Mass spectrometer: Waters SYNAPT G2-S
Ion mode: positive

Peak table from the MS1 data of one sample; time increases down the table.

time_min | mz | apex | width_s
10.94 | 313.235 | 1.7e2 | 23
10.94 | 214.112 | 1.7e2 | 28
11.00 | 803.648 | 4.2e2 | 115
11.00 | 750.772 | 3.1e2 | 33
11.00 | 126.111 | 3.1e2 | 36
11.00 | 400.819 | 2.1e2 | 75
11.00 | 162.128 | 1.8e2 | 28
11.08 | 292.074 | 4.0e2 | 91
11.08 | 766.748 | 3.1e2 | 35
11.08 | 609.257 | 2.9e2 | 108
11.08 | 549.192 | 2.9e2 | 72
11.08 | 194.129 | 2.8e2 | 64
11.08 | 205.144 | 1.9e2 | 36
11.14 | 530.849 | 6.9e2 | 35
11.14 | 305.156 | 4.5e2 | 60
11.14 | 227.126 | 3.4e2 | 79
11.14 | 834.737 | 3.4e2 | 67
11.14 | 445.167 | 3.2e2 | 59
11.14 | 548.822 | 2.4e2 | 95
11.14 | 173.108 | 2.0e2 | 115
11.21 | 187.095 | 4.5e2 | 124
11.21 | 193.133 | 4.2e2 | 111
11.21 | 468.806 | 3.1e2 | 28
11.21 | 221.075 | 3.1e2 | 41
11.21 | 329.196 | 3.0e2 | 31
11.21 | 181.096 | 2.6e2 | 64
11.21 | 377.209 | 2.3e2 | 51
11.27 | 174.103 | 4.0e2 | 95
11.27 | 138.092 | 2.8e2 | 64
11.27 | 181.109 | 2.5e2 | 36
11.27 | 435.165 | 2.1e2 | 23
11.27 | 259.095 | 2.1e2 | 31
11.27 | 217.145 | 1.9e2 | 31
11.35 | 231.122 | 4.9e2 | 171
11.35 | 846.709 | 3.5e2 | 48
11.35 | 165.140 | 3.1e2 | 159
11.35 | 177.139 | 2.3e2 | 36
11.41 | 123.092 | 1.6e3 | 240
11.41 | 164.119 | 6.7e2 | 240
11.41 | 831.685 | 4.0e2 | 84
11.41 | 122.072 | 3.4e2 | 154
11.41 | 425.133 | 3.1e2 | 67
11.41 | 164.143 | 2.6e2 | 67
11.41 | 276.874 | 2.3e2 | 28
11.41 | 349.183 | 2.2e2 | 44
11.41 | 421.234 | 2.2e2 | 80
11.41 | 588.810 | 2.1e2 | 71
11.41 | 274.100 | 2.1e2 | 20
11.41 | 414.215 | 2.0e2 | 33
11.41 | 533.218 | 1.9e2 | 47
11.41 | 113.071 | 1.8e2 | 28
11.46 | 373.120 | 1.3e3 | 39
11.46 | 672.770 | 2.9e2 | 59
11.46 | 202.133 | 2.5e2 | 47
11.54 | 389.094 | 8.2e2 | 47
11.54 | 172.112 | 3.7e2 | 100
11.54 | 245.137 | 3.1e2 | 72
11.54 | 350.264 | 2.9e2 | 92
11.54 | 493.122 | 2.2e2 | 24
11.54 | 355.151 | 2.2e2 | 16
11.54 | 366.241 | 1.7e2 | 33
11.54 | 167.103 | 1.5e2 | 39
11.60 | 357.147 | 1.5e3 | 44
11.60 | 514.880 | 4.2e2 | 56
11.60 | 302.080 | 3.2e2 | 83
11.60 | 259.151 | 3.0e2 | 31
11.60 | 169.134 | 2.6e2 | 39
11.60 | 121.076 | 2.2e2 | 31
11.60 | 180.102 | 2.1e2 | 44
11.68 | 150.103 | 8.5e2 | 187
11.68 | 718.830 | 2.9e2 | 39
11.68 | 604.781 | 2.9e2 | 51
11.68 | 587.250 | 2.6e2 | 39
11.68 | 150.092 | 2.6e2 | 92
11.73 | 109.077 | 9.7e2 | 120
11.73 | 780.149 | 8.1e2 | 23
11.73 | 329.231 | 4.2e2 | 24
11.73 | 192.112 | 3.6e2 | 108
11.73 | 126.091 | 2.8e2 | 131
11.73 | 758.217 | 2.8e2 | 23
11.73 | 163.086 | 2.7e2 | 28
11.73 | 559.094 | 2.4e2 | 75
11.73 | 632.780 | 2.2e2 | 28
11.73 | 370.869 | 2.1e2 | 71
11.73 | 747.555 | 1.9e2 | 36
11.73 | 168.141 | 1.8e2 | 28
11.73 | 251.046 | 1.8e2 | 28
11.81 | 130.066 | 4.9e2 | 176
11.81 | 178.134 | 4.0e2 | 147
11.81 | 818.678 | 3.7e2 | 44
11.81 | 134.097 | 3.6e2 | 143
11.81 | 313.234 | 3.6e2 | 111
11.81 | 140.069 | 3.4e2 | 31
11.81 | 565.231 | 2.5e2 | 39
11.81 | 294.938 | 2.5e2 | 44
11.81 | 509.204 | 2.5e2 | 47
11.81 | 172.154 | 2.4e2 | 59
11.81 | 164.105 | 2.3e2 | 64
11.81 | 100.077 | 2.2e2 | 80
11.81 | 164.082 | 1.9e2 | 47
11.87 | 485.300 | 5.8e2 | 23
11.87 | 236.168 | 4.7e2 | 172
11.87 | 180.113 | 4.1e2 | 127
11.87 | 203.132 | 4.1e2 | 36
11.87 | 197.129 | 3.3e2 | 44
11.87 | 199.095 | 2.9e2 | 79
11.87 | 259.080 | 2.7e2 | 52
11.87 | 786.824 | 2.5e2 | 31
11.87 | 240.003 | 2.3e2 | 80
11.87 | 180.067 | 2.2e2 | 20
11.87 | 130.160 | 2.1e2 | 33
11.87 | 204.149 | 1.7e2 | 24
11.93 | 342.861 | 4.5e2 | 96
11.93 | 698.773 | 4.2e2 | 87
11.93 | 155.155 | 3.3e2 | 135
11.93 | 164.129 | 3.1e2 | 112
11.93 | 332.336 | 2.9e2 | 28
11.93 | 438.856 | 2.4e2 | 52
11.93 | 441.301 | 2.0e2 | 36
11.93 | 166.951 | 1.9e2 | 44
12.01 | 478.835 | 1.0e3 | 124
12.01 | 750.783 | 5.8e2 | 35
12.01 | 132.081 | 3.0e2 | 36
12.01 | 204.113 | 2.8e2 | 56
12.01 | 355.281 | 2.5e2 | 56
12.01 | 126.079 | 2.3e2 | 51
12.01 | 402.815 | 1.9e2 | 59
12.01 | 683.287 | 1.6e2 | 41
12.06 | 285.206 | 3.3e2 | 64
12.06 | 287.147 | 2.9e2 | 64
12.06 | 452.837 | 2.8e2 | 44
12.06 | 208.144 | 2.8e2 | 39
12.06 | 221.164 | 2.4e2 | 28
12.14 | 179.064 | 1.2e3 | 248
12.14 | 215.089 | 6.2e2 | 83
12.14 | 245.138 | 5.7e2 | 28
12.14 | 149.108 | 4.9e2 | 79
12.14 | 220.110 | 3.4e2 | 16
12.14 | 154.098 | 3.1e2 | 115
12.14 | 318.120 | 2.0e2 | 36
12.14 | 733.540 | 1.8e2 | 35
12.20 | 152.119 | 7.2e2 | 87
12.20 | 218.108 | 6.1e2 | 84
12.20 | 161.108 | 5.1e2 | 103
12.20 | 787.588 | 3.8e2 | 16
12.20 | 426.827 | 3.5e2 | 31
12.20 | 480.834 | 3.1e2 | 68
12.20 | 156.043 | 3.0e2 | 79
12.20 | 359.204 | 2.4e2 | 43
12.20 | 231.098 | 2.3e2 | 33
12.20 | 684.796 | 1.9e2 | 31
12.20 | 123.942 | 1.8e2 | 36
12.28 | 289.070 | 6.7e2 | 31
12.28 | 153.114 | 2.9e2 | 139
12.28 | 189.052 | 2.5e2 | 36
12.28 | 126.112 | 2.5e2 | 48
12.28 | 808.745 | 2.1e2 | 71
12.28 | 714.746 | 2.1e2 | 84
12.28 | 149.025 | 2.1e2 | 41
12.28 | 566.892 | 1.5e2 | 33
12.33 | 162.103 | 1.0e3 | 244
12.33 | 366.239 | 2.8e2 | 67
12.33 | 400.821 | 2.7e2 | 51
12.39 | 761.571 | 5.4e2 | 31
12.39 | 175.130 | 3.8e2 | 36
12.39 | 571.317 | 2.9e2 | 36
12.39 | 114.092 | 2.8e2 | 103
12.39 | 441.296 | 2.3e2 | 28
12.39 | 334.097 | 2.1e2 | 28
12.39 | 756.723 | 1.6e2 | 41
12.47 | 462.861 | 1.6e3 | 159
12.47 | 236.169 | 4.5e2 | 52
12.47 | 353.208 | 4.2e2 | 49
12.47 | 152.023 | 2.7e2 | 28
12.47 | 764.375 | 2.6e2 | 28
12.47 | 380.900 | 2.5e2 | 108
12.47 | 127.088 | 2.4e2 | 59
12.47 | 617.250 | 2.4e2 | 48
12.47 | 742.751 | 2.0e2 | 35
12.47 | 752.783 | 1.8e2 | 31
12.53 | 279.094 | 1.7e3 | 151
12.53 | 817.666 | 7.0e2 | 75
12.53 | 698.335 | 3.9e2 | 20
12.53 | 120.082 | 3.8e2 | 64
12.53 | 742.365 | 3.7e2 | 21
12.53 | 457.272 | 3.5e2 | 51
12.53 | 199.127 | 2.9e2 | 48
12.53 | 243.084 | 2.7e2 | 43
12.53 | 167.130 | 1.9e2 | 23
12.60 | 125.108 | 2.1e3 | 230
12.60 | 233.078 | 7.9e2 | 207
12.60 | 289.068 | 6.9e2 | 146
12.60 | 415.152 | 4.3e2 | 16
12.60 | 166.134 | 4.1e2 | 200
12.60 | 239.089 | 3.2e2 | 100
12.60 | 259.152 | 3.1e2 | 75
12.60 | 356.192 | 2.9e2 | 51
12.60 | 258.280 | 2.8e2 | 39
12.60 | 366.139 | 2.7e2 | 44
12.60 | 261.074 | 2.4e2 | 35
